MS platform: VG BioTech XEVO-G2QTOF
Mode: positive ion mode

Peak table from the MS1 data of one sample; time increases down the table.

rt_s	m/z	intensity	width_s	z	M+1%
245	253.145	4.6e2	10	-	-
245	197.116	4.2e2	10	-	-
245	137.096	3.9e2	8	-	-
245	283.172	3.4e2	8	-	-
245	165.126	2.8e2	6	-	-
245	189.127	2.6e2	9	-	-
245	373.210	2.2e2	7	-	-
245	163.059	2.0e2	8	-	-
245	425.153	2.0e2	8	-	-
245	486.232	1.5e2	8	-	-
246	427.168	4.8e2	7	-	-
246	325.114	4.4e2	13	-	-
246	210.158	4.2e2	10	-	-
246	235.134	2.9e2	9	-	-
246	151.112	2.6e2	18	-	-
246	642.287	2.1e2	15	1	66
246	219.104	1.2e2	14	-	-
247	158.961	4.3e2	42	-	-
247	182.191	3.2e2	7	-	-
247	487.265	3.2e2	13	-	-
247	205.123	2.2e2	31	-	-
247	533.204	2.1e2	10	-	-
249	541.199	4.3e2	8	-	-
249	111.019	2.6e2	14	-	-
249	127.109	2.3e2	12	-	-
249	317.210	2.0e2	11	-	-
249	192.141	1.9e2	8	-	-
249	425.160	1.9e2	14	-	-
249	548.306	1.5e2	9	-	-
249	499.224	1.5e2	14	-	-
249	187.097	1.2e2	14	-	-
252	745.312	7.3e2	9	-	-
252	364.150	6.1e2	7	-	-
252	559.219	5.6e2	10	-	-
252	609.312	4.4e2	12	-	-
252	589.265	2.1e2	7	-	-
253	541.354	3.0e2	10	-	-
253	540.222	2.6e2	6	-	-
253	145.047	2.4e2	16	-	-
255	442.309	7.7e2	9	-	-
255	519.259	5.6e2	11	-	-
255	253.180	5.0e2	11	-	-
255	455.196	2.3e2	32	-	-
256	139.075	7.9e2	10	-	-
256	510.214	6.4e2	5	-	-
256	605.370	4.8e2	5	-	-
256	485.245	3.2e2	12	-	-
256	425.306	3.1e2	17	-	-
256	591.271	2.9e2	20	-	-
256	457.287	2.8e2	12	-	-
256	165.126	2.0e2	20	-	-
256	620.255	1.7e2	8	-	-
259	593.289	7.8e2	16	1	57
259	680.258	5.2e2	8	-	-
259	254.153	3.8e2	11	-	-
259	143.069	2.3e2	12	-	-
259	455.270	2.1e2	14	-	-
260	453.261	8.2e2	8	-	-
260	471.272	4.4e2	9	-	-
260	149.094	3.0e2	12	-	-
260	469.272	2.8e2	12	-	-
260	413.170	1.6e2	6	-	-
261	416.259	5.5e2	8	-	-
261	151.074	3.1e2	13	-	-
261	469.249	3.0e2	9	-	-
261	633.328	1.9e2	8	-	-
261	203.181	1.8e2	19	-	-
261	233.189	1.4e2	15	-	-
262	963.274	8.0e2	10	-	-
262	592.205	6.8e2	5	-	-
262	405.288	4.9e2	9	-	-
262	187.061	4.5e2	12	-	-
262	372.210	4.0e2	13	-	-
262	761.304	2.0e2	9	-	-
263	585.231	7.7e2	10	-	-
263	213.185	7.3e2	8	-	-
263	173.131	5.7e2	11	-	-
263	145.100	2.6e2	9	-	-
263	161.131	2.5e2	15	-	-
263	275.199	2.2e2	15	-	-
263	415.186	2.1e2	7	-	-
263	109.028	1.7e2	9	-	-
263	577.264	1.5e2	13	-	-
263	155.105	1.5e2	7	-	-
263	755.331	1.5e2	10	-	-
263	85.028	1.4e2	12	-	-
264	483.239	7.7e2	7	-	-
264	267.173	7.1e2	4	-	-
264	285.187	4.8e2	8	-	-
264	753.339	3.2e2	9	-	-
264	559.229	2.7e2	5	-	-
264	429.184	2.4e2	16	-	-
264	473.292	2.1e2	13	-	-
264	145.049	1.4e2	8	-	-
267	1169.397	7.9e2	8	-	-
267	843.430	6.4e2	4	-	-
267	935.286	4.9e2	7	-	-
267	738.339	4.6e2	10	-	-
267	549.216	4.2e2	19	-	-
267	625.156	2.9e2	12	-	-
267	451.253	2.8e2	10	-	-
267	735.314	2.4e2	6	-	-
267	740.364	2.1e2	10	-	-
267	301.216	1.7e2	17	-	-
268	409.163	8.2e2	7	-	-
268	610.316	7.2e2	13	-	-
268	611.310	6.7e2	7	-	-
268	151.112	4.0e2	5	-	-
268	459.298	3.5e2	10	-	-
268	340.105	2.8e2	5	-	-
268	656.271	2.7e2	12	-	-
268	1170.383	2.4e2	7	-	-
268	145.102	2.0e2	5	-	-
268	409.309	1.8e2	7	-	-
268	159.118	1.6e2	11	-	-
268	499.236	1.6e2	5	-	-
268	231.174	1.3e2	11	-	-
268	123.116	1.2e2	10	-	-
269	421.274	5.7e2	6	-	-
269	457.296	5.0e2	10	-	-
269	365.140	3.7e2	6	-	-
269	233.151	3.2e2	11	-	-
270	622.277	7.3e2	23	-	-
270	219.175	5.7e2	9	-	-
270	623.269	3.2e2	21	-	-
270	225.149	3.0e2	8	-	-
270	235.167	3.0e2	23	-	-
270	551.223	2.8e2	8	-	-
270	111.019	2.5e2	16	-	-
272	578.300	6.3e2	10	-	-
274	625.230	3.7e2	13	-	-
274	153.125	1.8e2	9	-	-
276	547.198	5.7e2	14	-	-
276	451.246	5.7e2	11	-	-
276	575.282	5.4e2	14	-	-
276	265.156	3.0e2	14	-	-
278	415.229	4.2e2	13	-	-
278	125.059	4.0e2	8	-	-
278	467.237	3.9e2	10	-	-
278	627.299	3.7e2	17	-	-
278	1111.516	3.6e2	5	-	-
282	325.114	5.6e2	13	-	-
282	213.186	5.0e2	11	-	-
282	143.070	2.5e2	21	-	-
284	567.233	8.2e2	11	-	-
284	173.132	6.1e2	14	-	-
284	435.254	5.3e2	12	-	-
284	1209.534	3.1e2	18	-	-
285	453.262	6.8e2	16	-	-
285	1068.491	3.1e2	18	-	-
285	145.101	2.5e2	7	-	-
287	809.434	7.4e2	10	-	-
287	367.125	6.9e2	7	-	-
287	569.249	5.1e2	12	-	-
287	487.263	4.0e2	17	-	-
287	151.075	4.0e2	20	-	-
287	123.079	3.1e2	24	-	-
287	642.250	2.5e2	11	-	-
287	170.086	2.0e2	23	-	-
287	756.333	2.0e2	16	-	-
289	589.266	5.9e2	16	-	-
289	424.285	5.6e2	7	-	-
289	207.137	3.9e2	19	-	-
289	179.105	2.6e2	12	-	-
289	170.092	2.3e2	18	-	-
289	151.112	2.2e2	11	-	-
289	501.152	2.0e2	13	-	-
291	309.217	5.4e2	7	-	-
292	285.223	3.4e2	14	-	-
294	449.233	5.5e2	10	-	-
294	207.141	5.3e2	18	-	-
294	121.102	3.8e2	23	-	-
297	641.256	5.8e2	9	-	-
297	622.266	5.7e2	17	-	-
297	621.377	5.0e2	9	-	-
297	317.210	4.8e2	7	-	-
297	531.206	4.7e2	6	-	-
297	301.183	4.7e2	11	-	-
297	387.268	4.4e2	9	-	-
297	189.127	3.9e2	15	-	-
297	461.325	3.9e2	27	-	-
297	287.199	3.7e2	18	-	-
297	440.282	3.1e2	15	-	-
297	507.352	3.0e2	8	-	-
297	550.213	3.0e2	13	-	-
297	437.268	2.9e2	13	-	-
297	165.128	2.5e2	22	-	-
297	199.149	2.3e2	16	-	-
298	269.189	7.4e2	12	-	-
298	109.029	3.5e2	23	-	-
298	553.236	3.3e2	18	-	-
298	110.020	1.7e2	16	-	-
298	223.131	1.7e2	16	-	-
300	285.628	8.2e2	8	-	-
300	721.342	3.8e2	24	-	-
301	663.373	7.4e2	16	-	-
301	439.288	6.9e2	14	-	-
301	844.313	6.2e2	10	-	-
301	169.049	4.8e2	8	-	-
301	721.326	3.8e2	22	-	-
301	572.275	3.1e2	15	-	-
301	783.398	2.9e2	12	-	-
301	439.269	2.7e2	14	-	-
301	85.027	2.5e2	19	-	-
304	457.299	7.9e2	19	-	-
304	549.208	6.0e2	19	-	-
304	249.150	5.6e2	9	-	-
304	583.223	5.3e2	14	-	-
304	465.291	4.0e2	20	-	-
306	321.242	5.5e2	10	-	-
306	551.291	5.1e2	15	-	-
306	548.310	3.4e2	12	-	-
306	195.139	1.9e2	6	-	-
307	219.175	6.1e2	18	-	-
307	815.311	5.9e2	13	-	-
307	149.132	5.7e2	25	-	-
307	557.271	5.3e2	17	-	-
307	195.066	3.6e2	9	-	-
307	437.275	3.1e2	19	-	-
307	625.255	2.4e2	10	-	-
307	275.202	2.3e2	16	-	-
307	473.292	1.7e2	9	-	-
308	207.065	5.6e2	16	-	-
308	690.347	4.7e2	13	-	-
308	844.291	3.8e2	5	-	-
308	687.334	3.5e2	6	-	-
308	475.306	2.4e2	38	-	-
308	597.270	2.0e2	9	-	-
309	765.366	4.5e2	5	-	-
309	726.315	4.1e2	7	-	-
309	601.227	3.7e2	9	-	-
309	253.196	3.7e2	20	-	-
309	427.317	3.6e2	16	-	-
309	181.121	3.4e2	9	-	-
310	535.245	6.7e2	22	-	-
310	147.116	3.9e2	25	-	-
310	626.300	3.8e2	10	-	-
310	319.231	2.7e2	19	-	-
310	178.058	2.5e2	12	-	-
310	247.165	1.9e2	12	-	-
310	155.104	1.5e2	10	-	-
313	233.191	7.0e2	14	-	-
313	287.233	4.5e2	11	-	-
313	325.113	3.9e2	21	-	-
313	199.148	3.5e2	10	-	-
313	269.210	1.9e2	9	-	-
314	1110.534	7.7e2	4	-	-
314	578.312	3.5e2	8	-	-
314	339.251	1.8e2	13	-	-
316	265.157	7.0e2	11	-	-
316	551.236	6.5e2	7	-	-
316	321.238	4.4e2	11	-	-
316	1193.510	4.3e2	7	-	-
316	319.222	4.1e2	7	-	-
316	1053.505	3.5e2	16	-	-
316	415.226	3.5e2	16	-	-
316	143.106	2.5e2	11	-	-
316	1188.455	2.5e2	19	-	-
316	151.112	2.4e2	15	-	-
316	187.146	1.3e2	21	-	-
317	469.261	7.0e2	16	-	-
317	1071.502	6.3e2	6	-	-
317	551.218	6.0e2	16	-	-
317	1069.479	5.3e2	21	-	-
317	409.169	5.0e2	19	-	-
317	159.116	4.5e2	20	-	-
317	533.269	4.1e2	9	-	-
317	433.232	3.7e2	22	-	-
317	1089.500	3.7e2	15	-	-
317	303.240	3.5e2	10	-	-
317	1170.473	3.2e2	15	-	-
317	1071.468	3.0e2	12	-	-
320	1049.442	8.2e2	14	-	-
320	1107.513	7.6e2	6	-	-
320	151.075	6.4e2	12	-	-
320	1051.468	2.3e2	14	-	-
321	281.157	6.3e2	16	-	-
321	1161.979	6.2e2	11	-	-
321	301.213	5.4e2	17	-	-
321	107.086	5.3e2	24	-	-
321	1183.941	4.2e2	11	-	-
321	1462.590	3.9e2	13	2	98
321	987.510	3.3e2	10	-	-
321	95.085	2.3e2	42	-	-
321	628.281	2.3e2	10	-	-
321	935.425	1.9e2	13	-	-
323	925.338	5.1e2	8	-	-
323	1088.485	3.7e2	16	-	-
323	1492.564	3.4e2	11	2	199
323	1162.012	2.8e2	11	-	-
323	1444.082	2.3e2	10	2	142
323	1484.556	2.0e2	8	-	-
325	1152.465	6.6e2	13	2	135
325	1042.545	5.9e2	13	-	-
325	143.070	3.7e2	12	-	-
325	1452.577	3.0e2	10	2	163
325	935.389	2.7e2	10	-	-
325	1144.487	2.6e2	11	-	-
328	499.310	3.0e2	14	-	-
328	1007.526	2.7e2	16	-	-
328	1154.466	2.1e2	17	-	-
328	503.326	1.8e2	24	-	-
329	442.309	7.9e2	12	-	-
329	408.300	4.5e2	14	-	-
329	283.176	2.9e2	16	-	-
329	1070.478	2.8e2	19	-	-
329	389.282	2.4e2	11	-	-
329	217.161	2.1e2	35	-	-
331	1124.498	5.9e2	19	-	-
331	233.190	5.8e2	18	-	-
331	173.134	3.4e2	17	-	-
333	567.283	2.8e2	12	-	-
333	751.288	1.8e2	13	-	-
336	551.229	7.5e2	26	-	-
336	339.108	7.4e2	31	-	-
336	527.281	3.0e2	12	-	-
336	427.317	2.4e2	32	-	-
336	618.257	1.9e2	22	-	-
337	549.268	4.1e2	12	-	-
337	613.244	3.4e2	5	-	-
337	421.276	3.4e2	16	-	-
337	457.299	3.1e2	8	-	-
337	323.261	3.0e2	15	-	-
337	121.101	2.4e2	30	-	-
337	421.236	2.2e2	14	-	-
337	195.065	2.0e2	18	-	-
338	249.185	7.1e2	14	-	-
338	633.318	6.9e2	11	-	-
338	417.242	6.7e2	8	-	-
338	551.280	5.8e2	8	-	-
338	869.354	2.8e2	12	-	-
338	213.163	2.0e2	24	-	-
338	163.113	1.7e2	14	-	-
339	169.049	6.9e2	8	-	-
339	408.287	5.7e2	12	-	-
339	229.178	5.7e2	15	-	-
339	465.301	3.7e2	10	-	-
339	221.189	3.5e2	5	-	-
339	231.172	2.7e2	15	-	-
339	311.199	2.4e2	16	-	-
339	147.113	2.1e2	11	-	-
339	314.144	1.9e2	15	-	-
341	145.049	7.8e2	8	-	-
341	467.313	7.4e2	9	-	-
341	109.028	7.0e2	8	-	-
341	647.390	5.7e2	7	-	-
341	673.354	4.5e2	15	-	-
341	293.211	4.5e2	12	-	-
341	158.962	2.5e2	9	-	-
341	459.225	1.5e2	12	-	-
343	187.097	6.6e2	12	-	-
343	321.242	2.8e2	13	-	-
343	525.219	1.2e2	14	-	-
345	590.288	5.2e2	16	-	-
345	287.232	4.1e2	15	-	-
345	207.065	4.1e2	21	-	-
345	532.322	3.2e2	13	-	-
345	249.064	2.2e2	15	-	-
346	1333.609	7.4e2	9	-	-
346	365.141	5.3e2	21	-	-
346	147.116	2.9e2	13	-	-
346	119.085	2.3e2	16	-	-
346	109.103	2.0e2	15	-	-
346	569.307	1.8e2	14	-	-
346	267.210	1.7e2	10	-	-
348	551.219	7.9e2	15	-	-
348	705.348	6.4e2	7	-	-
348	1018.470	6.1e2	7	-	-
348	416.237	2.9e2	17	-	-
348	133.102	2.7e2	27	-	-
348	421.269	2.5e2	13	-	-
348	397.219	2.3e2	14	-	-
348	753.324	1.9e2	13	-	-
348	145.099	1.7e2	14	-	-
348	153.126	1.5e2	14	-	-
351	301.180	7.6e2	14	-	-
351	265.160	7.1e2	12	-	-
351	973.522	5.2e2	9	-	-
351	1037.482	4.0e2	14	-	-
351	1136.444	3.5e2	7	-	-
351	489.276	3.1e2	10	-	-
351	151.078	2.0e2	13	-	-
351	237.183	1.4e2	14	-	-
352	602.266	4.2e2	10	-	-
352	623.200	3.1e2	12	-	-
352	408.304	1.4e2	11	-	-
354	450.234	7.5e2	10	-	-
354	259.204	3.4e2	12	-	-
354	523.254	2.5e2	20	-	-
355	532.328	3.2e2	10	-	-
355	255.205	2.5e2	10	-	-
355	734.393	2.2e2	6	-	-
358	733.374	6.4e2	7	-	-
358	535.297	5.8e2	11	-	-
358	483.225	3.2e2	10	-	-
358	195.064	3.1e2	6	-	-
358	275.202	3.0e2	8	-	-
358	455.313	2.3e2	8	-	-
358	269.185	1.6e2	5	-	-
358	574.278	5.0e2	7	-	-
